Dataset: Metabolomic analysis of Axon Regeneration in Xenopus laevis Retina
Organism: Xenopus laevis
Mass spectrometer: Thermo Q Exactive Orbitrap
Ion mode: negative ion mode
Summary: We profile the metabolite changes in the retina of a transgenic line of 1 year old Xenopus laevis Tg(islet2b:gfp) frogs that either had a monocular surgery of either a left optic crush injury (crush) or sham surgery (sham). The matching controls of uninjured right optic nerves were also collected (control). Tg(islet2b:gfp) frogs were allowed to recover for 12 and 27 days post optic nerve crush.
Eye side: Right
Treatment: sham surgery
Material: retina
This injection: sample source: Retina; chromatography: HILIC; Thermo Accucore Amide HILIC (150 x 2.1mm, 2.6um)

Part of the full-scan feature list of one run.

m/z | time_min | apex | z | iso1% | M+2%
232.859 | 1.50 | 1.3e4 | - | - | -
220.834 | 1.50 | 1.2e4 | - | - | -
198.890 | 1.50 | 8.8e3 | - | - | -
217.874 | 1.50 | 6.2e3 | - | - | -
276.868 | 1.50 | 6.1e3 | - | - | -
112.988 | 1.50 | 6.0e3 | - | - | -
176.836 | 1.50 | 6.0e3 | - | - | -
218.875 | 1.50 | 5.8e3 | - | - | -
223.830 | 1.50 | 5.0e3 | - | - | -
178.833 | 1.50 | 4.9e3 | - | - | -
250.103 | 1.50 | 4.6e3 | - | - | -
327.233 | 1.50 | 4.2e3 | - | - | -
228.010 | 1.50 | 4.2e3 | - | - | -
132.863 | 1.53 | 8.2e3 | - | - | -
749.362 | 1.55 | 5.8e3 | - | - | -
82.971 | 1.56 | 6.8e4 | - | - | -
196.811 | 1.56 | 4.7e4 | - | - | -
80.974 | 1.58 | 2.0e5 | - | - | -
190.928 | 1.58 | 1.7e5 | - | - | -
138.859 | 1.58 | 1.7e5 | - | - | -
107.993 | 1.58 | 1.4e5 | - | - | -
186.103 | 1.58 | 1.4e5 | - | - | -
207.836 | 1.58 | 1.3e5 | - | - | -
186.001 | 1.58 | 1.3e5 | - | - | -
205.839 | 1.58 | 1.3e5 | - | - | -
164.835 | 1.58 | 1.2e5 | - | - | -
178.880 | 1.58 | 1.2e5 | 1 | 4 | -
230.766 | 1.58 | 7.8e4 | - | - | -
189.931 | 1.58 | 7.6e4 | - | - | -
173.084 | 1.58 | 5.9e4 | - | - | -
129.975 | 1.58 | 5.3e4 | - | - | -
176.817 | 1.58 | 5.0e4 | - | - | -
180.972 | 1.58 | 4.8e4 | - | - | -
146.965 | 1.58 | 4.5e4 | - | - | -
128.959 | 1.58 | 4.0e4 | - | - | -
207.918 | 1.58 | 3.7e4 | - | - | -
209.833 | 1.58 | 3.6e4 | - | - | -
172.083 | 1.58 | 3.4e4 | - | - | -
248.961 | 1.58 | 3.1e4 | - | - | -
210.884 | 1.58 | 2.9e4 | - | - | -
132.869 | 1.58 | 2.5e4 | - | - | -
132.864 | 1.58 | 2.4e4 | - | - | -
199.886 | 1.58 | 2.4e4 | - | - | -
192.928 | 1.58 | 2.3e4 | - | - | -
265.878 | 1.58 | 2.1e4 | - | - | -
210.867 | 1.58 | 2.1e4 | - | - | -
102.956 | 1.58 | 2.1e4 | - | - | -
135.004 | 1.58 | 2.0e4 | - | - | -
203.799 | 1.58 | 1.9e4 | - | - | -
206.921 | 1.58 | 1.9e4 | - | - | -
119.946 | 1.58 | 1.8e4 | - | - | -
389.121 | 1.58 | 1.6e4 | - | - | -
196.892 | 1.58 | 1.5e4 | - | - | -
288.088 | 1.58 | 1.5e4 | - | - | -
156.873 | 1.58 | 1.5e4 | - | - | -
312.732 | 1.58 | 1.5e4 | - | - | -
335.862 | 1.58 | 1.4e4 | - | - | -
118.013 | 1.58 | 1.4e4 | - | - | -
161.884 | 1.58 | 1.3e4 | - | - | -
188.933 | 1.58 | 1.3e4 | - | - | -
223.912 | 1.58 | 1.2e4 | - | - | -
316.948 | 1.58 | 1.1e4 | - | - | -
153.899 | 1.58 | 1.1e4 | - | - | -
126.880 | 1.58 | 1.1e4 | - | - | -
292.897 | 1.58 | 1.0e4 | - | - | -
182.874 | 1.58 | 1.0e4 | - | - | -
231.071 | 1.58 | 9.9e3 | - | - | -
160.022 | 1.58 | 9.7e3 | - | - | -
408.179 | 1.58 | 9.1e3 | - | - | -
212.882 | 1.58 | 9.0e3 | - | - | -
789.527 | 1.58 | 8.8e3 | - | - | -
275.906 | 1.58 | 8.7e3 | - | - | -
278.134 | 1.58 | 8.4e3 | - | - | -
238.858 | 1.58 | 8.2e3 | - | - | -
433.236 | 1.58 | 7.8e3 | - | - | -
187.873 | 1.58 | 7.7e3 | - | - | -
159.844 | 1.58 | 7.3e3 | - | - | -
214.886 | 1.58 | 7.2e3 | - | - | -
257.919 | 1.58 | 7.2e3 | - | - | -
194.924 | 1.58 | 6.7e3 | - | - | -
183.920 | 1.58 | 6.6e3 | - | - | -
195.894 | 1.58 | 6.5e3 | - | - | -
84.950 | 1.58 | 6.0e3 | - | - | -
199.799 | 1.58 | 5.9e3 | - | - | -
273.828 | 1.58 | 5.6e3 | - | - | -
217.865 | 1.58 | 5.5e3 | - | - | -
179.841 | 1.58 | 5.4e3 | - | - | -
238.757 | 1.58 | 5.4e3 | - | - | -
161.849 | 1.58 | 5.3e3 | - | - | -
91.876 | 1.58 | 5.3e3 | - | - | -
211.831 | 1.58 | 5.0e3 | - | - | -
163.872 | 1.58 | 4.7e3 | - | - | -
258.830 | 1.58 | 4.5e3 | - | - | -
350.008 | 1.58 | 4.4e3 | - | - | -
306.967 | 1.58 | 4.3e3 | - | - | -
134.822 | 1.58 | 4.2e3 | - | - | -
136.862 | 1.60 | 2.5e5 | - | - | -
165.000 | 1.62 | 2.6e5 | - | - | -
138.859 | 1.62 | 1.6e5 | - | - | -
186.103 | 1.62 | 1.5e5 | - | - | -
